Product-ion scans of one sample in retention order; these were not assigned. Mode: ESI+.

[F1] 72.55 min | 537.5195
mz Relative
520.3776 8
519.5638 14
504.2252 8
309.2157 10
297.2593 42
291.3322 5
282.0573 4
281.2796 100
269.2358 4
263.3087 33
253.2940 5
239.1883 18
225.1284 33
207.2655 4
183.1180 12
169.1658 19
155.0610 31
141.0995 23
127.1044 18
123.0291 7
113.1094 9
99.0860 14

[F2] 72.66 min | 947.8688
mz Relative
930.8972 64
929.9895 74
929.0545 26
912.1551 8
889.1647 9
691.7491 32
690.7739 13
688.7971 9
677.7351 10
676.7303 8
665.7097 10
663.8055 16
662.7864 16
660.7242 51
659.6969 29
648.6730 69
647.6592 46
646.7304 22
645.6498 18
637.6752 13
632.7004 17
631.6371 20
620.6115 41
619.5931 100
617.6959 14
609.7352 11
606.7383 8
605.6934 8
592.5825 58
591.5521 40
566.7277 9
564.5545 12
551.5920 15
537.4906 17
465.4940 44
311.2519 16

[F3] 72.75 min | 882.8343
mz Relative
637.7388 6
636.7402 5
609.7131 52
608.7417 42
607.6727 11
599.6156 4
581.6660 100
580.6814 93
579.7116 26
553.6432 13
552.6184 15
551.6942 5

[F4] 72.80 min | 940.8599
mz Relative
855.7690 83
813.8986 56
740.5931 47
657.5719 95
656.5676 100
655.5443 66
651.0225 55
645.1431 46
635.5861 88
634.5820 97
618.7206 49
606.5499 57
545.2672 44
322.8986 48
288.2560 48
287.1185 51
188.8917 47
134.9369 46
123.1159 52
109.1005 58

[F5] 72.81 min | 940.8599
mz Relative
923.9060 100
667.7411 4
655.6685 7
653.6626 5
641.6745 13
639.6935 5
595.6990 24
594.7210 26
593.7527 9
591.6719 36
563.6329 4

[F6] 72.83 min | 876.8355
mz Relative
876.8359 6
859.7819 16
605.5551 6
603.5621 46
577.5356 100
575.4987 5

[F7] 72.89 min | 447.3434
mz Relative
429.3758 5
307.1723 36
289.1035 100
148.9170 8
141.0587 84
99.0514 20
85.0438 25

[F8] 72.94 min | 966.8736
mz Relative
949.9088 100
693.6942 8
667.7098 10
639.6459 7
619.6936 62
611.6265 6

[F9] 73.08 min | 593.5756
mz Relative
585.0356 14
575.4548 53
364.4258 11
337.3177 28
336.3546 29
335.2880 15
325.3824 25
324.3392 21
323.2812 18
319.2943 23
311.3139 22
310.3102 59
309.3275 100
308.3424 46
307.2754 32
292.3416 18
291.2850 39
290.2557 28
281.2555 25
265.2998 13
254.3074 19
253.1724 34
224.8594 15
211.1786 15
197.0851 38
184.1469 12
183.1337 39
169.1531 33
155.1141 24
152.1667 11
149.0768 15
141.1181 26
135.0694 11
127.0585 11
123.0935 12
113.0888 12

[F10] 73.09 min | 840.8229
mz Relative
824.7391 10
823.8710 36
822.8921 100
817.8881 8
793.6970 17
783.8734 5
783.1921 8
782.2230 36
781.0062 29
770.0561 6
763.6816 9
757.1530 6
746.6970 5
727.4717 7
677.7846 7
647.3732 8
611.5735 8
593.7493 5
585.6851 14
567.6668 55
566.7148 43
565.7328 6
559.6093 6
557.5130 7
553.6068 8
552.6738 12
551.5828 8
539.5874 12
538.6462 14
518.8168 5
495.5178 5
487.3875 7
477.3743 5
469.3716 6
374.2892 5
298.3468 5

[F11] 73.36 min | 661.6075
mz Relative
644.6019 54
643.6375 100
630.4456 5
625.6497 12
617.7305 9
615.6512 7
605.3860 34
603.0396 5
601.6398 19
601.0026 4
599.7144 7
587.6958 22
573.5171 8
549.4728 6
529.4903 5
455.2130 5
405.4597 25
397.4346 18
381.4121 5
378.4522 6
377.3996 11
350.3846 5
349.3837 62
323.3958 11
321.3189 27
305.3009 7
293.3016 8
267.2852 9
265.2499 57
247.2607 14
237.2222 15
165.1082 7
163.1111 6
151.0273 9
149.0354 6
137.1118 6

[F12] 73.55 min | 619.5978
mz Relative
601.6319 10
391.4467 25
373.4547 15
363.3909 100
345.3905 53
337.3878 5
319.3986 5
317.3635 6
309.3158 6
307.3217 7
289.2965 7
281.2730 9
265.3057 5
247.2983 7
233.1998 7
219.1766 8
205.1857 6
193.1659 4
191.1350 6
183.1741 4
179.1999 5
177.0838 4
165.1076 6
163.1471 6
155.1764 4
151.0873 4
149.0549 7
137.0152 5
135.0511 6

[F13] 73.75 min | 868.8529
mz Relative
859.4720 12
852.8168 9
851.8359 84
850.9355 100
850.3130 15
833.1950 8
827.0161 10
825.6751 8
824.2786 9
823.4767 11
811.9325 11
810.8698 36
809.5344 31
808.4562 23
792.7007 8
783.6769 24
728.1537 9
685.5607 8
663.7165 8
662.2421 9
617.7128 8
616.7416 56
615.8206 10
614.7666 12
595.8121 16
594.7410 29
588.7852 13
587.7800 19
585.6606 8
581.5737 10
567.5923 13
566.7122 7
560.6459 14
543.4413 8
538.0276 11
530.4547 7

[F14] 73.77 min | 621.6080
mz Relative
604.4979 45
603.5501 100
602.5291 8
585.5109 14
578.7293 7
565.2368 16
563.3855 16
562.4714 9
561.5070 31
560.7908 7
547.4717 8
545.3980 7
509.3297 7
427.0942 35
392.4360 7
391.4297 11
374.3445 6
365.3141 23
364.3800 23
363.3798 10
347.3721 18
346.3654 14
337.3184 16
324.3524 10
319.3067 6
309.3747 18
297.3321 12
281.2375 12
267.2050 6
239.1971 15
225.2022 11
211.1150 11
197.0565 15
169.1182 16
154.9815 11
141.0594 14

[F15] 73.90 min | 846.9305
mz Relative
846.9331 100
829.9276 11
828.9246 18
594.6525 4
591.6611 17
590.6581 44
576.6422 4
562.6267 3
538.5908 2
535.5994 8
534.5956 25
520.5806 2
352.3928 4
296.3305 8

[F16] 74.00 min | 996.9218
mz Relative
979.0252 66
762.3062 38
745.5140 100
679.5736 45
509.7644 35
473.3120 41
369.9590 33
298.9909 46
162.9632 32
149.1338 43
97.9020 30

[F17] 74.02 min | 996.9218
mz Relative
980.0003 100
979.0832 54
965.4397 4
961.1216 6
954.9597 6
953.0945 7
951.7339 4
939.0986 10
937.9659 7
936.9427 14
923.1897 9
912.0568 20
909.0998 6
745.6589 11
739.6603 4
723.7486 12
711.7669 7
695.8735 4
675.8015 8
669.8536 4
654.1240 5
651.9088 6
650.9300 6
649.8279 33
647.8774 11
611.7432 6

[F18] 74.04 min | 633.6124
mz Relative
617.5952 8
616.5340 19
615.5592 100
597.7672 13
590.5340 6
587.4863 6
575.5146 11
574.3123 5
573.4240 27
571.5442 7
560.5829 5
559.5521 13
557.2582 7
545.3909 11
515.3763 5
503.3324 6
485.4231 6
475.2863 7
405.2643 6
391.4805 5
377.4039 29
359.3048 14
350.8037 6
349.3246 7
323.2940 7
321.3300 18
297.1455 8
295.3133 6
293.2867 7
267.1915 6
265.2946 7
239.1724 7
211.2073 5
191.0479 9
183.0778 7
153.1149 5

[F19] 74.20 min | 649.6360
mz Relative
632.5863 20
631.5310 63
593.3961 38
591.3753 15
589.5541 13
575.2928 7
561.5844 11
537.3664 9
393.4273 100
392.4329 100
391.3782 40
375.3781 53
374.4016 56
373.4313 23
365.3632 10
353.3829 6
347.3662 10
337.3986 12
325.3415 7
318.3820 8
309.2971 6
308.3090 6
297.3088 6
267.2263 7
253.2477 6
247.2689 6
239.2348 12
225.2313 6
211.2592 10
205.1521 7
197.1198 7
183.1637 9
179.1701 6
169.1927 8
163.1486 6
141.1032 7

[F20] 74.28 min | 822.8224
mz Relative
822.8258 100
806.7989 3
805.8140 24
804.9005 23
787.7889 4
764.9492 14
763.6826 12
762.8224 5
760.7167 3
749.5941 2
746.9359 3
724.6311 2
698.8849 3
629.1630 4
579.5800 3
577.6342 31
565.7244 4
563.6346 23
551.6227 58
550.5613 4
549.6056 59
537.5327 5
535.5941 27
523.6406 37
522.7336 3
521.6448 9
493.7132 6
479.6688 17
465.5364 6
409.4547 6
325.3791 16
184.0578 5

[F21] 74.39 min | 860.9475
mz Relative
860.9589 13
186.0768 7
185.0764 18
184.0726 100

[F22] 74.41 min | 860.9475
mz Relative
843.8471 100
842.9268 29
842.3179 7
825.2878 5
800.6774 4
589.6629 4
563.6978 5
183.9327 8

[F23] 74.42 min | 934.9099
mz Relative
772.4997 13
663.6244 38
661.6103 74
635.5934 64
633.5798 61
607.5600 18
605.5474 30
579.5209 23
577.5153 38
549.4875 20
540.5678 15
532.3768 12
507.5153 13
498.9399 16
311.2934 19
280.3303 10
209.1409 11
201.1269 100
187.1142 12
184.0728 50
123.1158 15
114.9803 9
95.0849 29

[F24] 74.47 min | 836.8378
mz Relative
836.8297 42
819.7676 10
818.6906 12
778.6873 5
777.6689 11
577.5129 9
565.5664 10
563.5557 30
551.5395 7
549.5321 11
537.4719 11
535.5912 37
521.5768 20
507.5448 100
493.5232 18
479.5026 89
451.4549 66
423.4281 43
395.3864 41
381.4348 11
367.3357 58
353.2996 12
339.3161 30
311.3260 5

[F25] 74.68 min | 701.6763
mz Relative
684.6330 22
683.6580 58
666.7527 5
665.7371 8
657.7284 5
643.7089 7
642.9788 6
641.6251 10
627.4823 4
419.4731 97
401.4505 63
391.4154 100
377.4567 5
373.4260 60
363.3233 12
351.4261 9
345.4292 6
335.3771 6
323.3511 6
303.3656 7
293.3477 7
291.2455 5
289.3358 8
279.3494 8
275.2976 9
265.1891 5
261.3022 8
247.3013 9
233.2231 6
219.1304 6
205.2550 6
195.1085 5
193.1814 6
191.0872 5
179.1653 5
165.1657 5

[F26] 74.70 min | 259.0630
mz Relative
242.1690 46
241.1898 100
231.0544 17
229.1787 5
225.1836 5
217.0651 58
215.9991 9
215.1891 10
213.1096 18
203.0959 8
202.0445 6
200.1650 7
199.1613 34
198.0560 6
197.2436 13
189.1801 7
184.1137 5
183.0390 10
182.0750 6
181.2179 5
175.1894 4
173.0936 8
171.0441 6
161.0194 10
159.0818 5
156.9959 17
153.0871 5
147.0397 5
97.9851 5

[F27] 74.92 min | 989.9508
mz Relative
974.1231 21
973.0859 89
972.0315 66
954.0071 12
953.1432 12
952.2222 15
946.7401 24
931.8704 14
930.0322 100
917.7676 12
916.0356 23
905.6927 16
865.8384 16
854.1463 12
801.8536 16
787.8843 19
760.6986 15
746.9254 15
743.8735 11
734.8578 14
718.5670 14
716.8252 35
715.7554 15
698.4563 15
690.7350 96
689.8120 82
688.8331 41
669.4913 13
651.5267 13
619.7482 11
606.6918 63
605.7871 33
604.6063 28
578.6616 39
577.7990 12
553.5283 13

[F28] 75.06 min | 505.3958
mz Relative
497.5153 5
496.7611 6
488.3790 24
487.4532 100
477.6848 5
469.4754 5
461.3887 5
459.3747 5
447.2887 12
446.2324 4
445.3456 14
417.3701 7

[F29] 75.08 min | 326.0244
mz Relative
266.9886 100
266.0052 38
224.9782 72
223.9776 14
222.9931 10

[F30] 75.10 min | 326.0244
mz Relative
309.2675 25
308.2122 69
307.2769 41
291.1960 5
290.3170 8
289.2682 9
284.2199 9
283.2161 6
281.2035 7
280.1768 7
279.2192 5
268.2432 8
267.0269 32
265.9735 100
264.9418 10
251.2245 6
248.1079 5
233.2175 6
183.1682 6
181.1895 5
179.1747 5

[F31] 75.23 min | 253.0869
mz Relative
236.2295 17
235.1829 100
225.1697 6
217.1195 7
211.0036 98
207.2560 14
196.1160 24
195.0129 39
192.9644 57
179.1976 5
178.1594 8
169.0459 7
151.0174 6
138.0274 9
137.1238 6
58.9920 11

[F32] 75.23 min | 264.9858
mz Relative
264.9858 42
247.9706 4
247.2413 7
241.9867 4
224.9780 8
223.9775 37
222.9760 100
221.9919 18
97.1006 4

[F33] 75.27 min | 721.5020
mz Relative
705.5607 4
704.6739 41
703.5618 100
686.6178 5
685.5630 22
679.6609 7
664.4728 5
663.5227 16
662.5274 6
661.6116 22
661.0001 6
647.5505 4
643.5168 6
636.5936 16
633.7516 7
609.2197 7
597.5522 5
575.3647 5
559.4758 6
549.5005 5
548.6339 5
539.7566 5
535.4676 5
531.3760 6
433.2391 5
184.0791 19

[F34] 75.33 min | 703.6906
mz Relative
703.6866 100
694.7183 4
687.5374 4
686.6047 19
685.6367 82
667.7118 7
659.4460 5
646.5723 5
645.6116 11
644.5458 10
643.5605 27
642.6537 7
641.7067 8
629.5553 4
615.5253 9
604.6110 5
573.4959 7
401.4004 11
393.4057 5
391.4413 26
373.3871 12
365.3148 16
364.3286 31
363.3740 9
345.3115 6
339.3793 4
337.3962 6
335.3756 21
307.2693 7
293.2843 4
289.2945 5
275.2729 6
253.2870 5
219.1386 5
197.1880 4
184.0043 37

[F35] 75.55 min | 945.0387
mz Relative
927.9630 100
926.8604 40
910.0350 4
909.0300 4
885.8618 4
884.9909 9
783.7432 7
782.6609 13
646.0131 4
197.2193 5

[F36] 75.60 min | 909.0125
mz Relative
850.9530 13
821.5466 4
755.6235 5
714.4758 5
674.9423 25
635.5972 6
607.5596 12
605.5438 8
603.5276 8
584.0483 5
454.7536 5
400.9958 19
287.7082 4
221.8369 5
209.2641 4
184.0725 100
162.8305 4
126.0754 5

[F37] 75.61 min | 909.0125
mz Relative
891.8855 20
890.8478 15
873.6750 7
851.0020 100
849.7455 21
824.6476 10
823.8577 4
714.9077 5
663.6544 6
649.6589 8
635.7231 11
627.7177 19
626.6107 7
625.6002 9
609.6710 5
607.7296 21
606.8032 9
579.5876 4
523.4542 5

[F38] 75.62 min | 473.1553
mz Relative
417.2176 100
361.1547 24
237.0821 60
195.0355 83
116.9675 7
103.0748 12

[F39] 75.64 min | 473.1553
mz Relative
456.2697 7
455.3585 29
454.4902 9
417.2635 60
415.2162 9
413.2149 8
388.2153 4
237.0375 100
194.9716 7

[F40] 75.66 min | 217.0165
mz Relative
199.0005 43
181.0397 6
175.1466 18
173.0512 29
161.1605 5
159.1191 4
158.0055 18
157.0123 100
155.1762 37
147.1061 5
133.0434 8
128.9821 4
115.0787 5
114.1549 5
111.1231 8

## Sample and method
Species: Homo sapiens
Instrument: LTQ Orbitrap Velos
Preparation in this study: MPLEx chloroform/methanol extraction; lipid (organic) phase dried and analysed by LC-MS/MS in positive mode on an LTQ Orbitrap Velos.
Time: 7 hours
Treatment: MERS-CoV delta4b mutant infection
Material: Calu-3 2B4 cells
Method: lipidomics, positive mode
Title: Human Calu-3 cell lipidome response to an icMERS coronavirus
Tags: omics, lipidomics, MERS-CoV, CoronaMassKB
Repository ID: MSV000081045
